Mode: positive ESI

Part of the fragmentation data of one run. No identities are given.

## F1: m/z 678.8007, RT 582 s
# M/Z	INTENSITY
117.096	16.5
186.120	23.6
227.804	19.9
243.157	22.5
247.162	19.9
267.176	21.7
285.848	23.2
313.172	15.4
331.217	19.9
363.911	21.3
380.248	17.2
389.243	22.1
409.252	19.1
418.932	15.4
437.278	17.6
438.266	20.2
496.336	24.0
516.325	22.8
524.349	18.3
612.895	19.5
676.789	87.6
677.121	100.0

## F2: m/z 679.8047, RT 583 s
# M/Z	INTENSITY
81.030	38.8
117.090	51.1
175.141	14.4
185.113	16.5
215.146	38.5
228.816	19.9
247.826	19.9
267.177	21.7
291.219	16.2
302.204	13.8
305.867	18.0
313.197	15.3
389.259	14.7
467.308	15.3
495.327	15.0
525.855	16.8
661.438	21.4
676.593	19.0
676.791	100.0
677.122	92.7
677.457	86.2
677.796	56.2

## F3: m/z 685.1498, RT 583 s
# M/Z	INTENSITY
175.128	37.4
204.155	27.5
219.173	25.2
228.143	27.5
247.836	26.0
302.201	30.5
305.869	26.7
466.325	29.8
561.373	26.0
592.179	28.2
604.138	25.2
631.591	26.7
659.930	25.2
677.039	38.2
681.487	48.8
682.476	100.0
682.982	34.3
683.383	42.0
683.439	32.8
683.478	33.6
685.152	38.9

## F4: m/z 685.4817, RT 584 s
# M/Z	INTENSITY
117.091	34.8
175.131	38.0
248.167	100.0
306.201	42.4
331.211	79.3
371.242	35.9
409.276	34.8
496.839	38.0
503.018	51.1
503.324	44.6
603.406	38.0
619.416	37.0
621.417	54.4
622.445	57.6
677.444	43.5
682.466	42.4
682.779	35.9
682.915	38.0
682.975	50.0
683.452	44.6
683.799	38.0
683.977	42.4

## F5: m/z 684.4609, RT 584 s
# M/Z	INTENSITY
177.118	22.4
185.113	23.9
215.144	85.8
224.181	28.4
233.176	26.9
247.159	23.9
273.182	51.5
313.201	26.9
331.727	23.9
354.232	23.9
456.194	23.9
524.352	26.1
525.353	32.1
545.375	27.6
628.391	26.1
658.358	34.3
680.718	33.6
681.135	41.8
682.135	32.1
684.463	100.0

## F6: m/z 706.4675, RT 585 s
# M/Z	INTENSITY
149.042	8.0
175.133	7.4
190.907	7.4
203.050	7.4
211.147	7.4
227.078	9.6
307.271	8.9
313.115	8.3
330.198	7.4
373.272	8.6
387.232	12.0
405.772	8.0
410.798	8.0
440.394	8.3
509.264	8.9
612.416	8.3
662.384	11.7
687.138	16.7
688.132	10.5
704.167	17.6
704.782	8.3
706.469	100.0

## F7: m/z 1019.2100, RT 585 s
# M/Z	INTENSITY
175.126	6.1
296.110	4.8
296.167	8.0
427.143	6.3
499.257	5.4
523.260	4.8
628.100	5.4
680.057	4.6
737.127	6.5
768.914	5.2
937.113	8.2
962.028	4.8
981.113	4.8
1004.626	4.6
1004.839	6.9
1009.059	4.6
1015.663	5.6
1016.225	6.7
1016.509	5.4
1016.717	5.8
1017.701	11.9
1019.204	100.0

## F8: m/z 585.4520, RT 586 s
# M/Z	INTENSITY
99.043	6.6
132.982	6.9
134.999	5.3
161.018	5.6
173.065	8.5
217.107	6.1
251.122	6.6
269.150	5.6
276.110	5.8
333.312	6.6
334.175	5.8
368.943	5.6
387.146	6.3
389.227	6.1
391.245	11.9
434.138	7.7
486.135	7.1
520.910	7.1
583.283	7.4
583.394	14.6
583.527	9.8
585.449	100.0

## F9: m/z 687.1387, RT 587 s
# M/Z	INTENSITY
117.091	2.4
186.127	1.5
244.165	2.7
253.192	1.6
267.173	1.1
273.163	1.2
273.190	2.1
286.857	1.8
305.872	3.7
313.193	2.6
409.276	1.5
467.808	2.1
561.354	1.3
679.471	1.4
683.535	1.3
684.208	1.3
684.459	4.5
684.969	3.7
685.145	2.3
685.405	1.2
685.458	5.7
687.137	100.0

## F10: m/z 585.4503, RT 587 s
# M/Z	INTENSITY
109.097	2.4
127.113	2.4
153.054	3.6
173.094	3.2
198.053	2.4
208.973	2.6
269.944	2.8
276.922	3.2
279.193	4.5
281.121	3.8
311.153	2.9
314.237	3.0
334.179	2.5
349.009	2.6
357.147	2.4
502.385	3.4
529.380	2.9
537.011	3.7
564.585	2.5
583.305	2.5
583.404	5.1
585.452	100.0

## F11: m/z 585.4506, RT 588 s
# M/Z	INTENSITY
148.974	5.8
168.003	4.7
192.995	3.4
237.137	3.4
254.139	3.4
265.146	3.2
277.093	4.3
325.024	3.2
331.116	3.2
354.971	4.1
397.266	3.5
414.891	3.5
415.241	3.2
421.224	6.6
529.391	6.0
537.061	3.4
558.019	4.0
582.298	6.6
583.330	3.8
583.405	5.0
583.560	3.5
585.448	100.0

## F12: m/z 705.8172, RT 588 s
# M/Z	INTENSITY
173.120	11.2
201.024	14.5
213.113	16.2
321.201	14.9
397.389	11.2
525.350	17.4
628.931	11.6
667.380	12.5
686.807	12.0
687.134	24.1
687.468	25.3
687.811	13.7
701.174	13.3
701.480	11.6
702.310	14.1
702.486	35.7
702.534	17.8
703.485	29.9
703.570	22.8
703.979	17.8
704.185	12.9
705.807	100.0

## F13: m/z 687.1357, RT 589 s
# M/Z	INTENSITY
81.031	1.4
99.082	2.4
101.097	1.6
115.075	1.8
175.132	1.4
186.128	2.2
228.815	1.5
244.163	1.4
247.834	2.3
267.173	2.1
302.210	1.8
305.871	1.8
313.198	1.3
329.180	1.3
641.435	1.8
679.807	1.4
684.464	3.2
684.967	6.0
685.437	4.9
685.493	2.5
685.531	2.4
687.135	100.0

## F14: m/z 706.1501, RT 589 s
# M/Z	INTENSITY
158.131	9.2
258.159	9.2
310.281	7.1
323.169	6.8
355.163	6.8
361.276	9.4
373.168	6.8
395.245	8.4
537.334	8.7
589.366	7.1
629.849	9.7
681.470	7.1
687.136	17.1
702.979	12.3
703.065	7.3
703.370	7.9
703.476	11.8
703.633	10.0
703.811	7.6
704.498	13.1
704.648	9.7
706.146	100.0

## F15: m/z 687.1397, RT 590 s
# M/Z	INTENSITY
87.044	1.7
115.070	1.5
117.084	1.4
215.145	1.6
233.180	1.5
247.829	3.3
267.181	3.2
306.202	3.3
325.218	1.8
429.280	2.1
447.296	1.9
505.332	2.4
525.299	1.4
634.040	1.8
683.436	1.5
684.455	6.0
684.955	4.7
685.105	2.3
685.165	1.9
685.436	2.6
685.477	2.6
687.134	100.0

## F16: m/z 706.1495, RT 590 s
# M/Z	INTENSITY
137.105	14.0
229.035	12.6
267.171	15.0
305.875	16.4
333.126	14.0
372.241	13.5
383.264	12.1
495.328	15.4
525.351	12.1
535.143	13.5
588.232	15.9
675.450	12.1
687.137	20.1
687.473	16.4
687.687	14.0
689.989	12.1
703.482	26.6
703.861	16.8
703.974	29.4
704.446	22.9
704.485	39.2
706.150	100.0

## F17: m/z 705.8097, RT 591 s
# M/Z	INTENSITY
144.079	6.0
175.134	7.3
190.898	7.8
208.916	6.1
247.833	6.3
266.837	8.0
307.160	6.1
427.267	6.0
457.813	6.1
686.799	10.7
688.191	7.0
691.275	7.0
701.969	10.4
702.119	8.9
702.484	8.7
702.576	6.8
702.977	7.2
703.487	15.7
703.533	8.9
703.847	6.7
704.260	6.7
705.813	100.0

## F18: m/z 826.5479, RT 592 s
# M/Z	INTENSITY
172.113	8.0
183.024	6.8
189.112	7.0
190.122	6.5
206.998	8.8
309.280	15.8
313.198	6.5
340.734	7.0
377.202	6.5
495.293	6.8
511.825	6.5
616.884	9.0
792.028	7.0
801.532	6.5
803.078	8.0
823.040	9.8
823.544	12.6
824.052	14.3
824.540	9.5
824.674	7.8
825.029	17.8
826.549	100.0

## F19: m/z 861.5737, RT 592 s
# M/Z	INTENSITY
190.901	8.5
198.117	8.5
303.233	10.1
309.276	23.3
553.072	8.7
689.879	9.3
737.297	8.2
780.543	8.7
782.515	10.8
783.010	12.4
812.893	12.7
837.673	8.5
855.040	9.3
857.583	12.7
858.073	24.6
858.636	8.7
858.895	15.1
858.949	10.3
859.062	9.0
859.514	11.4
859.582	26.2
861.574	100.0

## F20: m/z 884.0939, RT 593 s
# M/Z	INTENSITY
217.109	11.6
264.168	8.1
309.280	16.7
791.531	8.3
801.525	6.7
804.537	25.8
805.032	8.3
805.535	14.8
806.045	7.5
827.057	7.3
844.846	6.9
849.062	8.7
851.082	6.9
880.290	18.3
880.602	21.3
880.934	26.4
881.088	10.4
881.268	10.4
881.630	21.9
882.109	9.6
882.579	7.7
884.090	100.0

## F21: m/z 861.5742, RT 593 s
# M/Z	INTENSITY
159.145	12.2
184.888	18.1
208.135	10.7
294.112	11.8
326.909	10.3
443.808	10.0
512.986	11.4
703.376	10.0
741.719	13.3
780.497	12.2
782.529	13.3
783.006	10.3
809.844	13.3
828.922	11.1
836.065	12.2
857.562	17.7
858.060	21.4
858.859	13.6
859.078	14.8
859.641	15.1
859.676	20.3
861.568	100.0

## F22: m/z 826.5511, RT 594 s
# M/Z	INTENSITY
167.073	8.7
174.998	8.5
283.266	13.0
309.282	11.6
363.170	7.4
463.753	10.6
486.251	7.9
589.510	8.2
612.461	7.7
658.590	7.7
746.432	12.4
768.886	9.5
770.461	9.8
822.536	16.7
823.049	10.8
823.417	9.5
823.553	15.1
823.584	16.4
824.564	17.5
824.854	11.6
825.021	15.9
826.553	100.0

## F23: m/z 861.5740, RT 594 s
# M/Z	INTENSITY
205.076	6.7
252.178	4.4
309.281	12.8
310.290	7.6
361.177	5.3
364.215	4.1
367.201	3.8
591.041	4.0
700.496	4.4
773.526	5.3
782.529	7.1
804.520	4.1
816.259	4.3
823.075	4.6
826.567	5.8
838.560	4.0
857.585	6.8
858.885	5.8
858.946	5.3
859.568	6.4
860.055	9.7
861.571	100.0

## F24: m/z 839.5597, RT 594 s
# M/Z	INTENSITY
95.087	5.4
235.129	5.2
283.265	5.2
309.281	6.3
310.280	9.2
335.298	5.2
439.072	4.3
461.333	4.5
498.882	6.8
499.044	4.3
680.446	4.3
760.518	4.3
799.058	5.7
824.520	4.8
828.576	4.8
835.573	4.3
835.641	6.2
836.061	8.8
837.564	19.8
837.647	8.8
838.039	6.0
839.561	100.0

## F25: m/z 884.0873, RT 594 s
# M/Z	INTENSITY
247.107	7.4
292.997	7.8
597.419	10.4
642.417	7.8
657.446	8.7
754.996	9.7
796.542	12.3
804.529	17.5
805.032	18.6
805.544	9.3
831.076	7.6
842.628	7.6
857.151	7.4
880.263	10.2
880.604	32.7
880.980	12.5
881.125	16.5
881.477	12.5
881.588	16.0
881.642	18.8
882.081	11.5
884.087	100.0

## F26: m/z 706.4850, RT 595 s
# M/Z	INTENSITY
203.051	2.5
215.160	2.4
267.176	4.2
310.283	2.2
322.230	1.9
363.240	2.0
387.239	2.3
583.385	2.5
612.901	2.4
634.459	1.9
677.092	2.4
686.797	2.4
703.162	1.9
703.426	2.1
703.494	2.6
703.824	5.6
703.979	5.7
704.161	2.1
704.496	7.1
704.564	1.9
704.825	4.2
706.483	100.0

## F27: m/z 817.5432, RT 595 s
# M/Z	INTENSITY
133.088	6.9
253.052	6.7
283.262	27.3
309.285	10.0
311.290	7.6
423.269	6.7
572.367	7.1
612.407	7.4
633.913	6.5
652.997	6.5
706.505	8.2
738.479	7.8
739.012	8.0
776.504	7.4
784.521	8.7
813.519	7.8
814.530	19.0
815.053	8.2
815.256	8.0
815.768	7.8
816.036	8.4
817.552	100.0

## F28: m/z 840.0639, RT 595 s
# M/Z	INTENSITY
123.081	4.1
157.117	4.7
309.276	9.7
310.284	4.4
316.698	4.4
342.364	4.6
375.209	3.8
706.127	4.1
757.026	4.0
760.521	5.6
773.497	4.1
781.876	5.9
783.572	3.8
786.576	4.1
796.563	5.0
810.428	4.1
835.607	4.6
836.576	5.6
837.076	11.2
838.041	5.5
838.521	4.7
840.060	100.0

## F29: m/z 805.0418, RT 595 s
# M/Z	INTENSITY
89.061	9.0
117.090	6.6
132.989	5.5
213.011	7.9
309.272	9.4
346.245	5.7
357.319	8.1
365.152	5.7
716.964	6.1
721.991	6.6
747.550	7.5
750.842	6.8
774.734	5.9
779.061	5.5
801.000	11.6
801.422	6.1
801.531	16.4
802.044	7.0
802.519	12.7
803.033	10.1
803.523	13.4
805.043	100.0

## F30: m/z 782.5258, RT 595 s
# M/Z	INTENSITY
109.024	8.5
182.949	8.5
309.271	10.6
335.314	10.0
336.051	8.5
505.353	8.5
532.344	10.3
581.321	8.8
585.314	9.1
613.359	10.9
694.444	9.4
713.691	9.1
742.508	8.5
761.489	10.6
779.019	11.5
779.509	17.6
779.546	17.6
780.511	30.6
780.559	11.8
780.598	9.7
781.014	16.5
782.527	100.0
